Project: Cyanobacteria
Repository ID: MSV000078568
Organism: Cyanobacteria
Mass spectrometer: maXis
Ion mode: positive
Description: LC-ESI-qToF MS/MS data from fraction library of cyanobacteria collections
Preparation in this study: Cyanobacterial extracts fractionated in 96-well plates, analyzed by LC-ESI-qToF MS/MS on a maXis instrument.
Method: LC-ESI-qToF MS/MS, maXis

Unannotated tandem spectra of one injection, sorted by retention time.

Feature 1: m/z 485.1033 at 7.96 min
123.067 59
123.122 50
206.046 54
207.030 54
210.016 46
211.154 51
227.043 54
249.152 54
257.158 58
260.106 51
270.106 47
272.755 50
273.173 100
274.039 47
279.190 71
301.142 47
302.058 71
319.146 62
348.188 53
447.436 47
481.733 61
482.305 79

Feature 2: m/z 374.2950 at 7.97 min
109.067 91
110.142 72
113.010 81
128.107 64
144.982 64
158.109 58
163.152 64
167.083 67
212.205 100
225.047 81
253.098 61
259.172 73
273.182 64
277.208 61
284.096 88
286.018 77
289.120 67
305.176 59
336.240 64
353.162 98
357.068 61
362.978 83

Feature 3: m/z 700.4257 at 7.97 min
158.118 7
221.147 12
234.184 7
262.192 8
301.140 11
331.185 8
334.212 18
347.180 13
348.242 7
349.198 12
354.266 19
360.250 27
363.178 7
367.220 14
376.245 100
377.251 42
381.237 8
429.263 13
571.310 8
613.370 10
659.410 17
698.422 11

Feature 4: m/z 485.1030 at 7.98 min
121.103 71
123.115 60
133.978 65
135.077 60
169.018 59
191.083 69
225.062 65
235.130 62
251.208 66
273.186 100
283.064 84
291.912 63
320.025 72
348.284 65
377.013 63
401.194 79
441.151 66
468.954 74
470.105 62
482.326 76
482.393 66
482.782 75

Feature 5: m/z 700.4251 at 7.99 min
140.108 12
158.118 14
159.125 11
164.101 9
179.107 9
205.119 14
220.106 9
301.138 13
345.169 10
347.177 22
349.187 10
354.265 26
360.251 35
361.264 11
363.211 22
376.244 100
377.248 25
429.260 13
539.333 10
571.340 10
613.379 9
698.420 13

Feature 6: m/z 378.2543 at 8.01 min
167.066 41
190.094 18
197.131 18
210.117 16
234.182 62
253.117 21
255.236 18
257.043 19
258.980 15
283.174 18
301.211 15
309.195 30
311.191 17
317.239 15
334.185 23
335.150 20
337.247 16
353.156 24
354.269 19
362.201 16
376.244 100
376.319 30

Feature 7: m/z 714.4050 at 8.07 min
76.071 6
137.096 6
144.101 6
158.114 10
259.095 6
262.212 6
320.217 6
336.256 8
338.272 14
360.251 16
362.246 6
364.243 8
365.195 10
375.309 6
376.246 100
377.244 18
378.257 15
392.226 6
533.817 6
667.411 6
670.443 8
684.440 6

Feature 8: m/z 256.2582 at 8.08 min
107.968 73
120.987 68
123.117 80
147.077 100
158.961 77
163.149 89
173.894 98
195.913 82
201.164 82
207.179 68
208.180 80
219.073 71
221.268 82
234.936 54
236.940 77
250.940 68

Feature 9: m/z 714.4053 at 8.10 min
113.058 11
140.103 12
158.115 20
212.208 13
234.180 14
278.193 11
336.266 20
343.136 11
346.251 13
354.261 13
360.246 13
361.257 15
363.181 14
364.245 22
365.197 16
376.244 100
377.155 13
378.265 16
379.235 12
618.275 11
672.444 12
712.685 15

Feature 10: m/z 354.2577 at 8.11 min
128.107 10
142.122 8
147.082 7
156.102 9
156.135 15
163.149 7
174.112 15
175.144 7
212.202 100
213.207 6
285.177 5
294.868 6
303.187 8
331.311 7
332.298 8
335.295 7
336.257 9
337.261 8
338.257 6
342.183 6
352.257 13
352.317 8

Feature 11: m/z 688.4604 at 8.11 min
212.196 8
320.219 38
321.223 11
348.287 10
349.258 27
350.266 13
354.266 13
360.267 11
373.220 10
376.243 24
378.262 26
381.247 26
392.241 10
394.254 30
395.263 24
396.272 25
431.277 13
641.406 9
642.471 100
643.472 24
644.485 15
686.468 27

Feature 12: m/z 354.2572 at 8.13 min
111.115 6
114.090 11
141.128 6
142.125 6
142.160 9
143.164 6
157.184 6
168.979 6
174.116 18
210.188 8
212.201 100
213.207 12
226.189 6
227.060 6
267.161 8
285.171 8
303.188 7
331.308 7
332.304 7
335.294 9
336.254 12
354.262 52

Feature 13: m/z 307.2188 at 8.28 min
141.166 61
172.095 53
201.167 65
207.099 48
213.160 48
214.872 53
245.225 49
273.150 59
305.164 100

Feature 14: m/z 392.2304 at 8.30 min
122.055 61
128.105 51
153.052 59
185.235 57
207.755 48
219.035 55
221.087 51
221.186 52
262.180 100
285.090 62
290.221 49
317.119 68
319.188 56
339.049 55
346.233 87
347.866 59
350.964 65
351.221 51
376.734 76
385.660 63
390.265 82
390.314 48

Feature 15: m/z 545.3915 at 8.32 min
106.957 60
141.111 65
145.104 62
263.129 51
301.135 57
318.133 60
323.230 56
360.246 46
366.906 78
382.037 40
409.133 62
541.937 62
542.359 56
543.349 100

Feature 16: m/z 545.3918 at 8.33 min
109.098 73
158.117 77
171.065 95
251.126 68
265.082 73
272.944 100
291.181 67
312.193 67
332.190 67
341.928 68
356.910 77
360.238 67
376.245 100
380.685 80
380.914 83
409.156 72
430.915 77
447.330 77
484.930 78
499.178 72
506.869 67
511.824 88

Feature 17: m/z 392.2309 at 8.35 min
128.951 20
153.054 25
194.197 20
214.998 20
235.127 20
236.169 24
262.175 49
263.179 23
267.155 20
268.910 22
273.097 25
279.100 25
290.201 21
303.190 20
346.231 100
347.236 20
349.210 21
351.217 46
354.262 20
364.265 26
389.394 20
390.261 31

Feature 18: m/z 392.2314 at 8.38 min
145.109 76
149.022 57
167.034 67
178.100 71
179.129 71
193.083 64
218.091 70
220.937 59
232.883 57
243.076 78
262.172 60
262.197 86
265.244 71
324.260 81
346.238 70
350.230 60
353.282 62
368.177 60
371.089 64
389.190 64
389.237 60
390.258 100

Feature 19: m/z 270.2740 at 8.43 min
121.096 39
135.052 36
151.148 49
176.983 38
178.169 34
187.109 37
191.070 33
193.078 34
206.993 34
211.209 54
229.217 100
245.172 41
246.149 32
251.199 33
268.310 54

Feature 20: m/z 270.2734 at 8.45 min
103.080 49
119.090 62
123.117 61
133.075 50
133.988 62
137.013 74
158.963 66
159.112 62
180.977 58
187.158 53
195.130 50
211.206 62
223.060 54
228.233 100
228.873 51
229.218 88
231.854 57
258.769 59
264.007 66

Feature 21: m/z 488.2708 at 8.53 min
90.012 8
107.050 15
119.083 8
128.055 8
140.108 7
145.064 16
147.012 7
149.063 11
197.120 8
201.129 12
202.125 7
212.202 9
219.137 100
220.139 10
221.144 7
258.145 7
270.148 10
283.218 9
288.934 7
338.271 8
350.904 9
471.340 7

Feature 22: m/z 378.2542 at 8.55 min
85.896 13
118.097 11
125.093 12
146.949 12
190.135 12
234.181 55
235.189 11
243.841 11
243.948 12
248.170 15
255.090 13
262.267 11
271.068 11
293.186 11
297.148 12
301.217 12
313.129 14
325.897 12
336.992 11
355.208 12
376.246 69
376.318 100

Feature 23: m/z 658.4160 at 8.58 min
156.104 9
207.112 8
226.948 9
234.183 9
286.210 9
305.170 9
321.147 9
338.273 12
346.233 13
347.242 15
364.243 10
376.247 100
377.247 20
378.263 8
430.919 9
598.370 12
599.475 9
612.419 15
613.432 16
614.441 18
615.441 9
631.740 8

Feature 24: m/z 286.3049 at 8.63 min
82.095 25
136.120 16
144.189 16
153.141 24
157.050 19
169.022 16
171.034 17
200.997 22
219.981 17
220.932 15
229.083 17
245.034 18
261.239 16
268.305 15
269.308 32
284.292 100
284.335 12

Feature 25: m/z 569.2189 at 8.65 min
107.968 38
161.021 40
185.976 34
212.199 68
226.952 42
235.112 33
288.914 38
297.186 36
299.200 42
334.709 41
360.251 39
362.928 100
376.245 34
435.179 36
435.293 36
457.210 33
489.395 41
498.907 34
509.219 37
538.334 39
546.697 38
566.905 33

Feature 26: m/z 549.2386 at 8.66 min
119.085 49
156.141 27
164.152 35
180.103 25
187.074 25
192.950 33
217.113 25
219.106 29
285.117 27
360.250 41
361.253 40
382.692 31
389.229 26
404.162 28
419.181 26
476.216 24
517.966 28
531.285 32
532.250 31
546.337 88
547.340 88
549.247 100

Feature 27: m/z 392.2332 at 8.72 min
110.098 7
137.131 7
153.003 7
153.053 18
178.983 8
194.188 7
195.194 8
220.948 9
262.176 14
308.190 10
324.259 17
333.195 7
337.288 8
346.026 13
346.236 100
347.233 14
351.214 36
352.217 10
354.258 8
372.427 9
379.214 8
390.279 15

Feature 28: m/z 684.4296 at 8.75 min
158.115 23
234.179 13
262.212 31
324.256 13
347.241 30
348.255 19
360.251 55
376.242 100
377.246 50
379.229 19
392.238 14
393.251 13
394.262 12
415.277 14
530.371 13
570.425 12
598.374 16
638.441 43
639.447 22
640.454 57
641.459 25
682.429 19

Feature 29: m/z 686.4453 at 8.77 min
140.106 7
320.233 7
346.239 29
347.243 35
348.251 15
355.226 7
360.254 11
376.248 70
377.247 16
379.235 21
380.233 10
392.243 8
393.248 7
394.251 10
430.911 8
518.340 7
638.432 15
639.433 12
640.456 100
641.456 27
642.461 16
684.443 17

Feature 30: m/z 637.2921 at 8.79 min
113.062 27
147.115 41
156.102 33
158.963 27
226.951 91
249.180 28
324.254 30
337.022 55
338.030 39
338.267 46
354.261 100
355.270 51
360.262 44
362.927 29
377.249 32
388.271 40
393.092 54
437.135 28
525.188 49
581.245 62
582.248 44
592.576 28
